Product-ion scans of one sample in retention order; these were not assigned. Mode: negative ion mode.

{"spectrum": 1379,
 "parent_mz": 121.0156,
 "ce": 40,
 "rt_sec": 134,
 "mzs": [94.024,121.016],
 "intensities": [10,100]}

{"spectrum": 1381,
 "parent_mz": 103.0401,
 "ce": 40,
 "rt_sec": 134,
 "mzs": [57.035,103.040],
 "intensities": [73,100]}

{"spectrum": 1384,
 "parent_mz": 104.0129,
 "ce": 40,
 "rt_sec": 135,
 "mzs": [53.829,56.752,57.802,61.988,104.013],
 "intensities": [4,5,5,9,100]}

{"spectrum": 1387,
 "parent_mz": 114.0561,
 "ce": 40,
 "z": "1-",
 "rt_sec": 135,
 "mzs": [52.796,71.050,74.053,114.056],
 "intensities": [4,5,4,100]}

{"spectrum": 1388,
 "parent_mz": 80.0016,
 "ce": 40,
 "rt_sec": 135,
 "mzs": [50.695,80.002],
 "intensities": [2,100]}

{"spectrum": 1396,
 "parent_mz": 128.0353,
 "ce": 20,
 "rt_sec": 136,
 "mzs": [68.003,128.035],
 "intensities": [3,100]}

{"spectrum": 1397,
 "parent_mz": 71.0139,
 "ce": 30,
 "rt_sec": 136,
 "mzs": [62.374,71.014],
 "intensities": [22,100]}

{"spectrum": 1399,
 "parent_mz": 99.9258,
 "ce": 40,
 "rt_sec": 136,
 "mzs": [72.993,73.012,85.281,99.926],
 "intensities": [9,6,5,100]}

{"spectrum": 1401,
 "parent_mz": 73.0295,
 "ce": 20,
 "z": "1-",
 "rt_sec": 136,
 "mzs": [61.129],
 "intensities": [100]}

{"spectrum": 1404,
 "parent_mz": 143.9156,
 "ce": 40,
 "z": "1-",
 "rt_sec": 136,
 "mzs": [61.988,63.978,99.926,117.021,127.139,143.915],
 "intensities": [100,2,44,5,2,4]}

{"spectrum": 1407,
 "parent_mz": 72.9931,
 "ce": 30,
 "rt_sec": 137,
 "mzs": [50.775,72.993],
 "intensities": [9,100]}

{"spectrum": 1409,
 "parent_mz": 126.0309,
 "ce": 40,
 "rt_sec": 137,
 "mzs": [55.030,95.962,126.031],
 "intensities": [14,17,100]}

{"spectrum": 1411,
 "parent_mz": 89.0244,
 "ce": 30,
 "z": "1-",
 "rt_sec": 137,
 "mzs": [70.949,84.517,89.024],
 "intensities": [2,2,100]}

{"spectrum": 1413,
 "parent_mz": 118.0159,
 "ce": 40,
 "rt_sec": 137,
 "mzs": [64.007,66.010,74.025,90.010,100.926,118.016],
 "intensities": [7,11,17,39,10,100]}

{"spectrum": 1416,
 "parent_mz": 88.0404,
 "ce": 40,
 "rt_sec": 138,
 "mzs": [64.539,68.853,88.040],
 "intensities": [3,3,100]}

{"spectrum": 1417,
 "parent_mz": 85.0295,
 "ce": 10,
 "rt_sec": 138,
 "mzs": [57.993,85.030],
 "intensities": [33,100]}

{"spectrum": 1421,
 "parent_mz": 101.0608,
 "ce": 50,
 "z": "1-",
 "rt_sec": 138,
 "mzs": [100.926,100.934,100.946,101.061],
 "intensities": [17,26,51,100]}

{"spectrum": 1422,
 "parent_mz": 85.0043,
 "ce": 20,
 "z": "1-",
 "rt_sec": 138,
 "mzs": [54.730,60.423,83.342],
 "intensities": [83,100,84]}

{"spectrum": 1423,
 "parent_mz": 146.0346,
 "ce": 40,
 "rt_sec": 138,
 "mzs": [61.988,63.955,66.010,73.894,92.013,94.984,118.016,119.024,126.914,146.037],
 "intensities": [100,3,40,3,9,2,8,11,3,32]}

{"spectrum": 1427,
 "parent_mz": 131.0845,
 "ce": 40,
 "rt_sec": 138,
 "mzs": [85.085],
 "intensities": [100]}

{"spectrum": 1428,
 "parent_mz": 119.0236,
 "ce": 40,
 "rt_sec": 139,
 "mzs": [60.975,61.988,66.010,76.970,91.029,92.013,92.027,93.020,94.980,101.006,101.924,117.002],
 "intensities": [14,8,58,100,9,12,7,15,24,20,9,6]}

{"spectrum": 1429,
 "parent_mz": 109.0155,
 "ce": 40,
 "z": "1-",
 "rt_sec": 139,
 "mzs": [66.010,82.587,109.016],
 "intensities": [10,6,100]}

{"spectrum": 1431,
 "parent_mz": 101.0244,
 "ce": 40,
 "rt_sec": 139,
 "mzs": [100.926,100.934,100.946,101.025,101.061],
 "intensities": [9,26,46,14,100]}

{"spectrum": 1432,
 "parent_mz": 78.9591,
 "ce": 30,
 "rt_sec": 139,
 "mzs": [76.699,78.959],
 "intensities": [38,100]}

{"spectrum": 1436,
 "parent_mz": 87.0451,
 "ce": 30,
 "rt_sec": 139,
 "mzs": [65.175,87.045],
 "intensities": [21,100]}

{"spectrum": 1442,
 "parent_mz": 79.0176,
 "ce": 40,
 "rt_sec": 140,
 "mzs": [55.195,79.017],
 "intensities": [10,100]}

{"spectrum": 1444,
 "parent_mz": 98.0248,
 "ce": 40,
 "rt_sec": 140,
 "mzs": [63.593,80.857,98.025],
 "intensities": [9,9,100]}

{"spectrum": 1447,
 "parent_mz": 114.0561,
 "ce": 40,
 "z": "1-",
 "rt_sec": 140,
 "mzs": [58.844,66.076,72.974,114.056],
 "intensities": [3,4,3,100]}

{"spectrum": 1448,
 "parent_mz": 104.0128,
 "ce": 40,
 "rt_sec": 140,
 "mzs": [58.187,61.989,104.013],
 "intensities": [6,13,100]}

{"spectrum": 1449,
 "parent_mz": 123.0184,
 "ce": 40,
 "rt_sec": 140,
 "mzs": [79.957,94.981,123.019],
 "intensities": [100,43,62]}

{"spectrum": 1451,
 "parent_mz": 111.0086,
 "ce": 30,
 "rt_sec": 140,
 "mzs": [54.430,70.994,72.978],
 "intensities": [100,87,79]}

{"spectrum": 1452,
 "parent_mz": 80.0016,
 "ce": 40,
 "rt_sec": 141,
 "mzs": [50.980,56.903,80.002],
 "intensities": [3,3,100]}

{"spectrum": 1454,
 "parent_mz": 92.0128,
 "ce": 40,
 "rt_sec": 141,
 "mzs": [56.030,65.014,66.010],
 "intensities": [9,100,23]}

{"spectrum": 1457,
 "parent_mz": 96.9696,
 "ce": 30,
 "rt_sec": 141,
 "mzs": [77.098,78.959,96.970],
 "intensities": [38,100,59]}

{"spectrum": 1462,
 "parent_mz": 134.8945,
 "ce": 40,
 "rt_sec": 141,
 "mzs": [52.027,54.054,66.010,92.025,93.021,99.926,108.032,134.895],
 "intensities": [2,2,32,4,15,5,19,100]}

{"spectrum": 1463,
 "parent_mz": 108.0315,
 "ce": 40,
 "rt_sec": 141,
 "mzs": [66.010,108.032],
 "intensities": [75,100]}

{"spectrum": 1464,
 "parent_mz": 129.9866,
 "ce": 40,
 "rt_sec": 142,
 "mzs": [84.082],
 "intensities": [100]}

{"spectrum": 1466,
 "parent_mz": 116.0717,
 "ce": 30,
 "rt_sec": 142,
 "mzs": [99.926,116.072],
 "intensities": [8,100]}

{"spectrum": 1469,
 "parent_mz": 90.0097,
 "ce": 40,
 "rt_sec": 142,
 "mzs": [52.831,68.650,90.010],
 "intensities": [7,7,100]}

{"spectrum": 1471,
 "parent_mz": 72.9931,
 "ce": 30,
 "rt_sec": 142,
 "mzs": [60.173,72.993],
 "intensities": [12,100]}

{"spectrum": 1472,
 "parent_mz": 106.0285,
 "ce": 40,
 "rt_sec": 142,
 "mzs": [53.920,65.015,106.029],
 "intensities": [20,100,78]}

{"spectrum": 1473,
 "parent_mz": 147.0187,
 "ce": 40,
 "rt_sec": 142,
 "mzs": [61.988],
 "intensities": [100]}

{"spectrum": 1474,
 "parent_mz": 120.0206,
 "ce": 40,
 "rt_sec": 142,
 "mzs": [61.988,65.015,66.010,93.021],
 "intensities": [34,2,13,100]}

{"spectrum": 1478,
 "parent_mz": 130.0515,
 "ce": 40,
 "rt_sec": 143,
 "mzs": [84.082,130.055],
 "intensities": [100,54]}

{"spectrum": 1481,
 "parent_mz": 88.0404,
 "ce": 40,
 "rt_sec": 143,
 "mzs": [77.447,88.040],
 "intensities": [3,100]}

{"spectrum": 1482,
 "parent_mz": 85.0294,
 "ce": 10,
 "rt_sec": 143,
 "mzs": [57.994,85.030],
 "intensities": [35,100]}

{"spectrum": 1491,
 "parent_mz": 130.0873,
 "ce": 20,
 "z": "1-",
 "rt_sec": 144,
 "mzs": [130.055,130.061,130.087,130.113,130.128],
 "intensities": [1,1,100,1,1]}

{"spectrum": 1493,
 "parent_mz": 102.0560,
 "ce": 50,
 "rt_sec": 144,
 "mzs": [52.111,61.988,73.544,83.586,89.157],
 "intensities": [41,100,40,58,44]}

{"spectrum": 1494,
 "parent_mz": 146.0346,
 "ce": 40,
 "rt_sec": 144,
 "mzs": [61.988,63.913,66.010,92.013,118.016,119.024,146.037],
 "intensities": [100,2,38,7,9,9,25]}

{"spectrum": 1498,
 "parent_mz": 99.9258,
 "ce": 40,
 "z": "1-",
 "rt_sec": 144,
 "mzs": [67.279,72.009,94.265,99.926],
 "intensities": [6,9,6,100]}

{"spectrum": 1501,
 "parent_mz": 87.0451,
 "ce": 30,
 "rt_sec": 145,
 "mzs": [53.281,60.411,79.216,87.045],
 "intensities": [43,36,36,100]}

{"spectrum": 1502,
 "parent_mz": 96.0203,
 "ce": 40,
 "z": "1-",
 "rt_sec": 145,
 "mzs": [57.792,60.856,68.014,96.020],
 "intensities": [2,2,3,100]}

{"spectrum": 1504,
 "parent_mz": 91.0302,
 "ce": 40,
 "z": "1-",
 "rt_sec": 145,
 "mzs": [50.004,58.745,67.186,91.030],
 "intensities": [44,9,9,100]}

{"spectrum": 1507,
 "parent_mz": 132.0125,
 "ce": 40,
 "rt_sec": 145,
 "mzs": [52.938,77.015,104.937,132.013],
 "intensities": [32,49,29,100]}

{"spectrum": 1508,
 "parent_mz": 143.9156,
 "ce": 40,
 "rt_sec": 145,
 "mzs": [52.969,61.988,65.015,76.110,90.010,99.926,117.021,143.916],
 "intensities": [1,100,1,1,2,33,6,5]}

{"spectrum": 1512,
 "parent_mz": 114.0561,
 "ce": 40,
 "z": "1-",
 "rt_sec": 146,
 "mzs": [64.218,64.387,68.996,114.056],
 "intensities": [3,3,4,100]}

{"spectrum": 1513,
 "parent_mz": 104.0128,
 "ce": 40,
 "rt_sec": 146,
 "mzs": [61.336,61.988,77.220,84.894,89.646,104.013],
 "intensities": [5,7,5,5,5,100]}

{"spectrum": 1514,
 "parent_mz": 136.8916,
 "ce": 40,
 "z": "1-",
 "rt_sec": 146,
 "mzs": [93.035,93.046,99.925,136.892],
 "intensities": [6,13,3,100]}

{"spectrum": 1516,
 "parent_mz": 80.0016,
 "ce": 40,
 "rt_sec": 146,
 "mzs": [57.344,70.572,80.001],
 "intensities": [12,11,100]}

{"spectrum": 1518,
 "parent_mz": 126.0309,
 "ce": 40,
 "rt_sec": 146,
 "mzs": [55.030,126.031],
 "intensities": [27,100]}

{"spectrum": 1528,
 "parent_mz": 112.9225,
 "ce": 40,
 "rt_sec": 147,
 "mzs": [55.942,68.996,83.926,100.998,112.923],
 "intensities": [3,100,3,3,7]}

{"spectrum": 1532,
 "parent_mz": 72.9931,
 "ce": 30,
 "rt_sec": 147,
 "mzs": [53.070,56.388,65.222,72.993],
 "intensities": [11,13,12,100]}

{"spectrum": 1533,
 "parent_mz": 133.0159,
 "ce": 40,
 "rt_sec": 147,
 "mzs": [65.015,71.928,100.878,115.004,133.016],
 "intensities": [52,29,28,39,100]}

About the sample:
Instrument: Thermo Orbitrap Exploris 120
Sample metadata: run type: pooled QC; material: Tumor cells; chromatography: HILIC; Atlantis Premier BEH Z-HILIC Column (2.1 × 100 mm, 1.7 μm)
Study: Metabolic Flux Analysis of Glycolysis and the Pentose Phosphate Pathway Using U-¹³C-Glucose Stable Isotope Tracing in Wild-type and sgTIGAR HT-29 Cl.16E Cells
